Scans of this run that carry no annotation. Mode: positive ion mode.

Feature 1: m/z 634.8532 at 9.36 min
226.9493:100.0%, 158.9633:52.5%, 631.4152:28.5%, 129.0740:23.4%, 263.1592:23.1%, 632.4431:22.2%, 277.1584:20.9%, 429.2033:20.6%, 571.4982:20.6%, 587.3834:19.6%, 196.1335:18.7%, 240.1501:18.7%, 137.0552:18.4%, 193.0769:18.4%, 565.3348:18.4%, 339.1937:18.0%, 429.2899:17.7%, 501.3025:17.7%, 195.1037:17.4%, 228.9498:17.1%, 315.1514:16.8%, 550.3454:16.8%, 184.0699:16.5%, 217.0865:16.5%, 247.1519:16.5%, 452.3869:15.8%, 598.4272:15.8%, 497.3322:15.5%, 120.0510:15.2%, 249.1238:14.9%, 281.1118:14.9%, 362.9182:14.9%, 531.4341:14.9%, 317.0338:14.6%, 415.3076:14.6%, 549.3281:14.6%

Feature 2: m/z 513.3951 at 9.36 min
174.9383:100.0%, 133.1070:76.8%, 251.1161:76.8%, 163.0726:74.4%, 237.1035:74.4%, 200.9483:73.2%, 391.3257:72.0%, 175.9611:65.9%, 403.3374:65.9%, 448.3677:65.9%, 166.0596:63.4%, 262.2561:62.2%, 104.1057:61.0%, 465.3293:59.7%, 511.3478:59.7%, 291.1161:57.3%, 443.3126:57.3%, 240.9094:53.7%, 158.9582:52.4%, 203.0470:52.4%, 511.2896:50.0%, 243.9461:48.8%, 238.9057:46.3%, 444.3087:43.9%, 383.2422:41.4%, 475.3424:39.0%, 262.8881:37.8%, 447.3302:31.7%, 483.2853:25.6%, 187.1091:24.4%, 496.3577:23.2%

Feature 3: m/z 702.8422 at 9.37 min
226.9519:100.0%, 362.9211:19.6%, 452.5181:18.6%, 339.3000:17.1%, 360.8838:17.1%, 211.9738:16.5%, 444.1913:16.0%, 498.3283:16.0%, 505.2919:16.0%, 427.0703:15.8%, 633.4622:15.5%, 274.0396:15.2%, 391.3232:15.0%, 430.8417:15.0%, 245.0726:14.5%, 165.0890:14.2%, 451.3546:14.2%, 406.2083:14.0%, 497.2849:14.0%, 265.0966:13.7%, 477.3665:13.7%, 637.4455:13.2%, 656.4578:12.9%, 158.9614:12.7%, 659.8376:12.7%, 393.3057:12.4%, 628.3833:12.1%, 635.4222:12.1%, 265.1744:11.9%, 287.2343:11.9%, 294.9393:11.9%, 362.9927:11.9%, 498.9060:11.9%, 232.0589:11.6%, 388.3159:11.6%, 433.3445:11.6%

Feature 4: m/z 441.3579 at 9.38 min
159.1149:100.0%, 439.5136:94.6%, 153.0888:93.7%, 175.1125:83.9%, 219.0569:74.1%, 438.5087:66.1%, 343.3083:55.4%, 153.0534:54.5%, 95.0873:52.7%, 163.1466:52.7%, 289.2220:52.7%, 344.2972:50.9%, 215.1356:50.0%, 197.1274:48.2%, 171.1193:45.5%, 255.1855:45.5%, 133.0981:44.7%, 149.1350:44.7%, 364.3066:43.7%, 97.1006:42.9%, 189.1239:42.9%, 382.2229:42.9%, 151.1145:41.1%, 306.1585:41.1%, 265.1977:40.2%, 225.0912:39.3%, 135.1193:36.6%, 314.2553:36.6%, 135.0707:35.7%, 181.1256:35.7%, 303.1989:35.7%, 149.0957:34.8%, 297.2128:34.8%, 147.1121:33.9%, 277.8883:33.9%, 287.2046:33.9%

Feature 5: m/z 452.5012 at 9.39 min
109.0292:100.0%, 171.0829:73.2%, 123.1124:72.0%, 235.1225:70.7%, 147.0856:69.5%, 251.0883:67.1%, 147.1121:58.6%, 236.9967:54.9%, 301.1439:52.4%, 397.3613:52.4%, 214.2433:51.2%, 256.2994:51.2%, 315.2333:50.0%, 449.2060:50.0%, 221.1139:48.8%, 151.0803:46.3%, 185.0084:43.9%, 385.1817:40.2%, 267.1620:37.8%, 351.1814:35.4%, 413.2709:31.7%, 148.9013:29.3%, 449.7292:29.3%, 306.2317:23.2%, 450.1809:22.0%

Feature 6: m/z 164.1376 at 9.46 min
135.1042:100.0%, 134.0965:40.9%, 149.1215:26.1%, 120.0780:25.3%, 150.1225:23.7%, 164.1411:22.0%, 148.1108:19.4%, 136.1066:14.8%, 135.1274:10.2%, 91.0592:10.0%, 103.0564:8.9%, 107.0810:8.8%, 95.0851:8.4%, 108.0780:8.1%, 118.9631:7.3%, 146.0972:7.2%, 144.0764:6.7%, 106.0641:6.5%

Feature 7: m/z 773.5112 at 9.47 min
226.9516:100.0%, 362.9294:64.8%, 184.0754:53.9%, 430.9140:52.4%, 125.9995:24.7%, 507.3610:24.7%, 558.2499:24.7%, 284.3276:24.3%, 333.2021:23.2%, 639.4924:23.2%, 635.4876:22.5%, 158.9633:22.1%, 387.6927:22.1%, 321.2112:21.7%, 771.4653:21.7%, 245.0072:21.0%, 354.2719:21.0%, 294.9489:20.6%, 570.2954:20.6%, 638.3505:20.6%, 770.5756:20.6%, 363.9318:20.2%, 690.5220:19.8%, 518.3850:19.5%, 557.4227:19.1%, 687.4816:19.1%, 759.5553:19.1%, 213.0473:18.7%, 281.1353:18.7%, 431.9248:18.7%, 769.3442:18.7%, 125.0096:18.3%, 592.5322:18.3%, 603.1640:18.3%, 265.9561:18.0%, 461.2643:18.0%

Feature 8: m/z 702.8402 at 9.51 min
226.9515:100.0%, 362.9212:34.1%, 158.9650:27.3%, 294.9329:21.9%, 699.4800:18.7%, 286.1255:12.8%, 259.0909:11.7%, 544.3109:11.3%, 684.4785:11.3%, 345.1683:10.9%, 633.4695:10.9%, 265.1548:10.8%, 430.9173:10.8%, 218.0903:10.4%, 634.4789:10.4%, 349.1359:10.2%, 227.9660:10.0%, 516.7861:10.0%, 227.0865:9.8%, 435.3311:9.8%, 633.3915:9.5%, 541.2322:9.3%, 700.4925:9.3%, 336.9321:8.7%, 489.2401:8.7%, 615.3950:8.7%, 495.4355:8.5%, 570.9032:8.5%, 285.1064:8.3%, 285.1635:8.3%, 317.1399:8.3%, 487.4062:8.3%, 132.9829:8.2%, 529.3437:8.2%, 557.3046:8.0%, 569.4871:8.0%

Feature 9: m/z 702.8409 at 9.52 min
226.9502:100.0%, 430.9128:24.9%, 362.9249:19.7%, 700.4985:16.6%, 294.9377:14.4%, 633.4736:11.4%, 669.4575:11.1%, 563.3583:10.3%, 193.0851:10.2%, 631.4850:9.7%, 485.3699:9.4%, 393.3557:9.2%, 531.3284:8.9%, 635.4019:8.9%, 479.3643:8.8%, 393.2982:8.6%, 505.3633:8.5%, 291.0820:8.3%, 184.0752:8.1%, 549.3652:8.1%, 630.4252:8.1%, 700.4461:8.1%, 545.4028:8.0%, 683.4951:8.0%, 199.1046:7.8%, 246.0393:7.8%, 418.2897:7.8%, 378.9064:7.7%, 657.4063:7.7%, 227.9557:7.5%, 392.1685:7.5%, 432.9261:7.5%, 216.9311:7.4%, 228.9588:7.4%, 90.9776:7.2%, 239.0595:7.2%

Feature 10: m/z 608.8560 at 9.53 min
200.9513:100.0%, 336.9303:23.6%, 226.9534:17.8%, 265.1519:13.1%, 177.0875:12.3%, 155.1089:12.1%, 170.1025:12.1%, 183.1180:12.1%, 243.0764:11.5%, 265.9545:11.5%, 266.1439:11.5%, 446.9133:11.5%, 529.4401:10.9%, 562.4046:10.9%, 319.1456:10.7%, 561.4375:10.7%, 588.4642:10.7%, 589.4204:10.7%, 545.3796:10.5%, 265.1277:10.3%, 283.1273:10.3%, 187.9157:10.1%, 249.1803:10.1%, 96.0189:9.9%, 239.0936:9.9%, 184.0752:9.7%, 386.9091:9.7%, 588.4014:9.7%, 209.0775:9.5%, 329.1745:9.5%, 347.1902:9.5%, 404.9336:9.5%, 147.0852:9.3%, 269.1167:9.3%, 348.2590:9.3%, 221.0778:9.1%

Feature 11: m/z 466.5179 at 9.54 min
161.1265:100.0%, 129.9834:94.7%, 406.3444:91.1%, 287.2207:89.3%, 270.3187:87.5%, 242.2859:75.0%, 153.1220:71.4%, 423.3151:71.4%, 241.2739:69.7%, 243.2874:69.7%, 464.7711:66.1%, 226.9366:62.5%, 198.9670:58.9%, 237.1156:58.9%, 243.8154:50.0%, 462.7439:42.9%, 464.8153:41.1%

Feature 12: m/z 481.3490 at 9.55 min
158.9764:100.0%, 479.3641:98.5%, 479.2770:88.0%, 104.1077:86.5%, 195.9690:85.1%, 175.1120:79.1%, 239.0810:79.1%, 125.0629:76.1%, 137.0668:74.6%, 130.9323:73.1%, 128.9519:71.6%, 135.0472:71.6%, 478.4583:70.1%, 127.0448:68.6%, 387.0539:68.6%, 441.3309:68.6%, 133.1002:67.1%, 479.5298:67.1%, 478.3190:65.7%, 153.0555:59.7%, 297.8231:58.2%, 436.3531:58.2%, 190.9258:56.7%, 465.5265:56.7%, 226.9576:55.2%, 155.0811:53.7%, 478.0709:53.7%, 343.1452:49.3%, 345.2276:46.3%, 286.8060:44.8%, 167.1178:43.3%, 478.4191:43.3%, 317.6824:35.8%, 109.0360:34.3%, 477.4271:32.8%, 237.1156:25.4%

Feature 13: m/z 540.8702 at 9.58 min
200.9499:100.0%, 473.3531:25.8%, 135.0004:21.3%, 162.1049:19.8%, 538.5865:18.8%, 405.3283:17.2%, 122.0627:16.6%, 473.3116:16.6%, 180.1667:16.2%, 91.0551:15.9%, 247.1163:15.6%, 265.9580:15.3%, 336.9380:14.6%, 475.3444:14.6%, 337.1901:14.3%, 471.3393:13.1%, 505.3252:12.7%, 483.3485:12.4%, 468.3628:12.1%, 247.9398:11.8%, 227.2025:11.5%, 315.0792:11.5%, 521.3453:11.5%, 402.3488:11.1%, 469.3496:10.8%, 481.2506:10.5%, 227.1635:10.2%, 357.1226:9.9%, 437.3287:9.6%, 226.9506:9.2%, 197.9708:8.6%, 538.3586:8.3%, 104.1072:6.4%, 227.2235:5.7%, 158.9632:5.4%

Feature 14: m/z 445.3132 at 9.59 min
443.3041:100.0%, 123.0806:36.9%, 191.0212:34.5%, 221.0865:34.5%, 177.0892:32.7%, 174.9453:32.1%, 259.1987:32.1%, 276.1903:31.6%, 377.0357:30.9%, 173.1337:30.3%, 243.1962:30.3%, 158.9637:29.8%, 278.9423:25.6%, 216.1276:24.4%, 276.1010:24.4%, 429.3618:23.8%, 163.0971:14.3%, 107.9617:11.9%

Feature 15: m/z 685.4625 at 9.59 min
683.4169:100.0%, 616.4681:79.9%, 226.9459:67.9%, 275.1429:61.5%, 275.0801:60.5%, 623.4459:60.5%, 466.5311:58.7%, 363.2828:57.8%, 203.0658:56.9%, 498.3523:56.9%, 151.0841:55.1%, 200.9415:55.1%, 321.2344:52.3%, 617.4598:52.3%, 218.9219:51.4%, 262.1387:51.4%, 206.8866:50.5%, 446.2045:50.5%, 521.3724:50.5%, 161.0929:49.6%, 229.0721:49.6%, 473.9048:49.6%, 485.3456:47.7%, 152.0666:46.8%, 466.3362:46.8%, 510.1097:46.8%, 265.9546:45.9%, 278.9124:45.9%, 647.4803:45.9%, 653.4340:45.9%, 669.4284:45.9%, 515.8658:45.0%, 475.9171:44.0%, 298.1549:43.1%, 550.2958:43.1%, 131.0798:42.2%

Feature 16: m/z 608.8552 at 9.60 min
200.9501:100.0%, 226.9462:45.9%, 393.2275:21.9%, 233.1261:21.0%, 573.4410:19.5%, 145.0976:18.5%, 404.9076:18.5%, 158.9656:18.2%, 164.1102:17.9%, 309.1513:17.9%, 388.8434:17.9%, 405.8532:17.9%, 424.8828:17.6%, 448.3047:17.6%, 202.9580:17.3%, 606.4631:17.0%, 350.2694:16.7%, 375.2757:16.7%, 405.3308:16.4%, 107.9679:16.1%, 252.1598:16.1%, 450.3212:16.1%, 517.4265:16.1%, 249.0691:15.8%, 277.1371:15.8%, 462.3608:15.8%, 270.9795:14.6%, 362.9225:14.6%, 452.3676:14.6%, 573.3951:14.6%, 304.8866:14.3%, 445.3474:14.3%, 447.3445:14.3%, 535.3934:14.3%, 242.9356:14.0%, 275.1528:14.0%

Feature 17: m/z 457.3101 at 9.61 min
455.3333:100.0%, 134.1099:87.6%, 185.1189:77.6%, 150.1030:70.8%, 218.1727:70.8%, 217.1157:58.4%, 184.8861:56.2%, 195.1035:56.2%, 232.9267:55.1%, 381.3391:55.1%, 175.0093:53.9%, 455.5244:52.8%, 233.0732:50.6%, 367.2173:50.6%, 301.1328:48.3%, 401.2655:47.2%, 455.3035:47.2%, 120.0880:46.1%, 177.1642:42.7%, 249.1488:42.7%, 440.3740:42.7%, 257.1501:40.4%, 215.0562:32.6%, 336.2093:25.8%, 329.2394:24.7%, 413.2658:24.7%, 453.5218:23.6%, 389.2849:18.0%

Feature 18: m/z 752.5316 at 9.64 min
361.2770:100.0%, 362.2745:50.5%, 392.2911:36.5%, 133.1007:31.4%, 308.2990:26.0%, 307.2931:25.8%, 611.5373:24.0%, 617.4696:22.2%, 750.5222:21.9%, 119.0852:21.4%, 750.5674:18.4%, 612.5464:17.6%, 131.0940:16.8%, 289.3122:16.8%, 158.9613:16.6%, 393.2958:16.6%, 727.1736:16.6%, 294.3175:16.1%, 439.4431:16.1%, 207.9997:15.8%, 330.2851:15.6%, 384.3842:15.3%, 291.8871:14.8%, 709.3796:14.8%, 375.9292:14.5%, 600.8682:14.5%, 615.4473:14.5%, 311.0171:14.3%, 419.3609:14.3%, 485.2995:14.3%, 547.1654:14.3%, 189.1617:14.0%, 242.9181:14.0%, 270.2314:14.0%, 466.5316:14.0%, 263.2042:13.8%

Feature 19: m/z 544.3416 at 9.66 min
226.9520:100.0%, 349.2705:82.6%, 200.9562:72.1%, 257.1442:68.6%, 525.4143:66.3%, 217.1601:65.1%, 287.1686:65.1%, 129.9869:61.6%, 542.4130:60.5%, 243.1358:57.0%, 542.0172:55.8%, 341.0954:53.5%, 443.3199:53.5%, 472.9033:52.3%, 528.3380:50.0%, 207.9628:48.8%, 225.2224:48.8%, 435.3484:48.8%, 215.0478:46.5%, 231.1506:46.5%, 476.3806:46.5%, 541.3666:46.5%, 158.9691:45.3%, 277.1819:45.3%, 541.1130:45.3%, 429.3358:44.2%, 484.3803:44.2%, 184.1052:41.9%, 283.1245:41.9%, 292.8746:41.9%, 356.1363:41.9%, 401.8844:41.9%, 416.3227:38.4%, 478.4026:36.0%, 440.3122:33.7%, 205.0885:31.4%

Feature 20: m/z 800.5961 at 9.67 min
328.3194:100.0%, 602.5519:54.4%, 275.2377:53.2%, 257.2285:39.1%, 329.3246:37.6%, 621.5627:36.0%, 620.5579:31.5%, 184.0759:26.7%, 438.4035:26.5%, 274.2508:24.7%, 226.9480:23.2%, 292.2623:23.2%, 622.5676:23.1%, 392.3608:19.1%, 276.2410:18.9%, 603.5594:16.9%, 404.3531:16.0%, 584.5274:15.7%, 293.2475:15.3%, 310.2788:15.0%, 753.3599:15.0%, 420.3893:14.6%, 550.4675:14.6%, 798.5212:14.6%, 311.0177:13.3%, 216.0880:12.8%, 328.3631:12.6%, 604.5586:12.6%, 331.7147:12.4%, 574.5527:12.4%, 630.2563:12.2%, 93.0740:12.1%, 275.9838:11.7%, 187.1420:11.5%, 193.1905:11.5%, 155.1452:11.0%

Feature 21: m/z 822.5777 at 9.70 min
413.2581:100.0%, 572.8600:98.5%, 265.9529:94.1%, 515.8823:94.1%, 447.9450:91.2%, 217.0514:89.7%, 362.9348:89.7%, 560.4858:89.7%, 686.2664:89.7%, 417.3138:88.3%, 450.3664:85.3%, 276.2547:83.8%, 784.5993:83.8%, 152.8858:82.4%, 219.0674:82.4%, 687.3590:82.4%, 451.3650:80.9%, 549.5196:80.9%, 671.6224:80.9%, 531.8519:79.4%, 592.8079:79.4%, 218.9231:78.0%, 389.1832:78.0%, 505.2384:78.0%, 766.5131:78.0%, 158.9602:76.5%, 194.9953:76.5%, 226.9520:75.0%, 689.3753:75.0%, 214.1089:73.6%, 415.3130:73.6%, 763.4921:73.6%, 292.2242:70.6%, 439.9235:70.6%, 449.3625:69.1%, 579.7828:69.1%

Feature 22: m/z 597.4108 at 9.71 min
226.9516:100.0%, 145.0673:56.9%, 190.9288:52.0%, 297.1849:52.0%, 218.9156:50.4%, 594.4873:49.6%, 167.1076:43.9%, 469.3349:43.9%, 121.1000:43.1%, 421.2870:42.3%, 242.9370:41.5%, 353.9049:41.5%, 158.9641:40.7%, 311.9201:38.2%, 473.2968:38.2%, 550.6584:37.4%, 595.3457:37.4%, 251.1509:36.6%, 301.0502:36.6%, 261.8953:35.8%, 485.3723:35.8%, 595.4207:35.8%, 226.1281:35.0%, 302.0317:35.0%, 239.1366:34.1%, 286.1461:34.1%, 356.2074:32.5%, 150.9749:31.7%, 260.9075:31.7%, 417.2934:31.7%, 463.3611:31.7%, 594.4225:31.7%, 121.0606:30.1%, 434.8872:30.1%, 519.4323:30.1%, 200.9568:29.3%

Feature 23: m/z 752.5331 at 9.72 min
361.2736:100.0%, 362.2759:28.1%, 392.2910:13.6%, 363.3001:9.6%, 393.3007:8.2%, 750.3906:8.1%, 226.9476:8.0%, 419.3531:7.9%, 269.2190:7.7%, 666.8550:7.7%, 105.0704:7.5%, 203.1979:7.5%, 430.9080:7.4%, 126.0666:7.3%, 360.7819:7.3%, 109.1016:7.1%, 120.0879:7.1%, 289.2212:7.1%, 312.3315:7.1%, 171.1216:6.9%, 280.2584:6.9%, 572.5076:6.9%, 290.2883:6.8%, 441.2896:6.8%, 567.5186:6.8%, 187.1582:6.7%, 336.3008:6.7%, 405.3105:6.7%, 481.3231:6.7%, 219.2148:6.5%, 619.4904:6.5%, 175.1148:6.4%, 395.3400:6.4%, 227.0178:6.3%, 285.2311:6.3%, 363.2697:6.3%

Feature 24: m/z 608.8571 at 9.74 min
200.9520:100.0%, 336.9221:31.1%, 129.9875:25.7%, 195.0686:25.0%, 158.9655:21.6%, 153.1673:20.9%, 251.1302:20.9%, 266.1393:20.6%, 132.9654:20.3%, 224.0958:20.3%, 226.9538:20.3%, 262.1448:19.9%, 265.1468:19.6%, 462.3140:19.6%, 371.2043:19.3%, 573.4205:19.3%, 265.9658:18.9%, 564.4393:18.6%, 195.0992:18.2%, 519.3580:18.2%, 268.9402:17.9%, 184.0845:17.6%, 392.3365:17.6%, 173.0780:16.9%, 225.0801:16.9%, 319.2649:16.9%, 237.1079:15.9%, 562.3655:15.9%, 561.3513:15.5%, 339.2727:15.2%, 157.0611:14.9%, 541.3737:14.9%, 270.9661:14.5%, 469.3719:14.5%, 105.0363:14.2%, 569.4338:14.2%

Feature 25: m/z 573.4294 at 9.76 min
571.4355:100.0%, 330.1662:51.3%, 371.1599:49.3%, 571.3936:45.2%, 265.0816:44.5%, 165.1256:43.8%, 280.0896:43.2%, 571.4960:43.2%, 216.9321:41.8%, 443.2142:41.1%, 289.1445:39.0%, 365.3072:39.0%, 236.0913:38.4%, 242.9393:36.3%, 372.0133:34.2%, 437.3577:34.2%, 531.3906:33.6%, 447.3783:32.9%, 457.3549:32.9%, 142.9352:32.2%, 191.0753:32.2%, 205.1234:32.2%, 297.0900:31.5%, 347.2809:31.5%, 458.3088:31.5%, 362.9299:30.8%, 379.9122:30.1%, 226.9527:29.4%, 513.3742:28.1%, 570.4268:28.1%, 243.9503:27.4%, 378.9121:27.4%, 487.4088:26.7%, 527.4479:25.3%, 459.3405:24.0%, 505.3945:24.0%

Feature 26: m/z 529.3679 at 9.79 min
200.9480:100.0%, 90.9757:87.7%, 272.1220:86.2%, 458.3141:86.2%, 216.9254:84.6%, 527.4233:81.5%, 150.1250:78.4%, 496.8142:78.4%, 158.9641:72.3%, 189.1317:72.3%, 165.0148:70.8%, 241.0668:70.8%, 271.1839:70.8%, 459.3382:70.8%, 226.9486:69.2%, 391.3162:67.7%, 461.3443:67.7%, 342.2536:66.2%, 362.9167:66.2%, 526.5225:66.2%, 526.8376:66.2%, 527.2397:64.6%, 486.3568:60.0%, 526.4128:58.5%, 458.3410:56.9%, 135.0819:55.4%, 460.3240:55.4%, 465.3161:49.2%, 524.6700:49.2%, 457.3730:47.7%, 481.3575:47.7%, 460.8151:38.5%, 457.3186:35.4%, 484.4451:30.8%, 460.5033:29.2%, 523.2032:27.7%

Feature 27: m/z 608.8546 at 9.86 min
200.9515:100.0%, 336.9276:46.4%, 472.3553:24.2%, 226.9518:20.1%, 404.9152:19.7%, 471.3488:18.7%, 270.9827:16.8%, 376.7449:16.6%, 541.3662:16.3%, 295.1304:15.9%, 556.4608:14.7%, 405.2710:14.5%, 164.1395:14.2%, 184.0703:14.0%, 473.3409:13.7%, 153.0903:13.5%, 155.1013:13.5%, 310.9383:13.5%, 427.8776:13.3%, 197.9750:12.6%, 235.0979:12.6%, 165.0842:12.3%, 261.1877:12.1%, 605.4403:12.1%, 331.1859:11.8%, 436.2752:11.8%, 334.2752:11.6%, 335.2693:11.6%, 267.1198:11.4%, 285.1879:11.4%, 337.9357:11.1%, 251.1482:10.9%, 390.3193:10.9%, 405.9224:10.9%, 582.8770:10.9%, 606.4381:10.9%

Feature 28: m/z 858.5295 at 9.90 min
790.5747:100.0%, 791.5835:50.0%, 158.9638:42.5%, 447.9033:25.9%, 731.4885:25.0%, 472.8911:24.4%, 362.9362:22.7%, 466.5417:21.8%, 792.5858:20.1%, 732.5063:19.0%, 339.1397:18.4%, 603.2241:18.4%, 645.5080:18.1%, 310.9235:17.8%, 744.8746:16.7%, 226.9517:16.1%, 294.9372:16.1%, 474.3593:16.1%, 766.3737:15.8%, 514.8968:15.5%, 673.2187:15.5%, 448.9070:15.2%, 498.9057:15.2%, 499.3476:15.2%, 515.9167:15.2%, 575.2712:15.2%, 680.6023:15.2%, 336.9333:14.9%, 389.1645:14.9%, 610.8685:14.9%, 797.6492:14.9%, 856.6335:14.9%, 441.2879:14.4%, 456.8181:14.4%, 608.8858:14.4%, 794.6113:14.4%

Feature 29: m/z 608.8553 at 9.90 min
200.9522:100.0%, 226.9557:30.9%, 265.9608:23.0%, 158.9624:18.9%, 336.9306:16.8%, 150.1303:14.3%, 543.4139:14.0%, 222.0205:13.2%, 556.4565:13.2%, 177.1251:13.0%, 149.0909:12.5%, 355.0298:12.1%, 172.1128:11.5%, 320.8519:11.1%, 373.2112:11.1%, 404.9364:11.1%, 532.4041:11.1%, 571.4418:11.1%, 229.1011:10.9%, 357.0238:10.9%, 476.7332:10.9%, 537.3381:10.9%, 156.0124:10.6%, 201.9572:10.4%, 243.9436:10.4%, 337.9290:10.4%, 427.3141:10.4%, 504.3320:10.4%, 430.9214:10.0%, 539.3560:10.0%, 128.9545:9.8%, 434.3033:9.8%, 606.4036:9.8%, 184.0839:9.6%, 407.3494:9.6%, 487.3421:9.4%

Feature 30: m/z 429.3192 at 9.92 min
158.9642:100.0%, 226.9527:25.9%, 90.9784:19.7%, 184.0652:13.1%, 159.9673:12.7%, 109.0967:11.4%, 427.3104:11.4%, 167.9428:4.8%

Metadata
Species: Acropora yongei
Instrument: maXis
Study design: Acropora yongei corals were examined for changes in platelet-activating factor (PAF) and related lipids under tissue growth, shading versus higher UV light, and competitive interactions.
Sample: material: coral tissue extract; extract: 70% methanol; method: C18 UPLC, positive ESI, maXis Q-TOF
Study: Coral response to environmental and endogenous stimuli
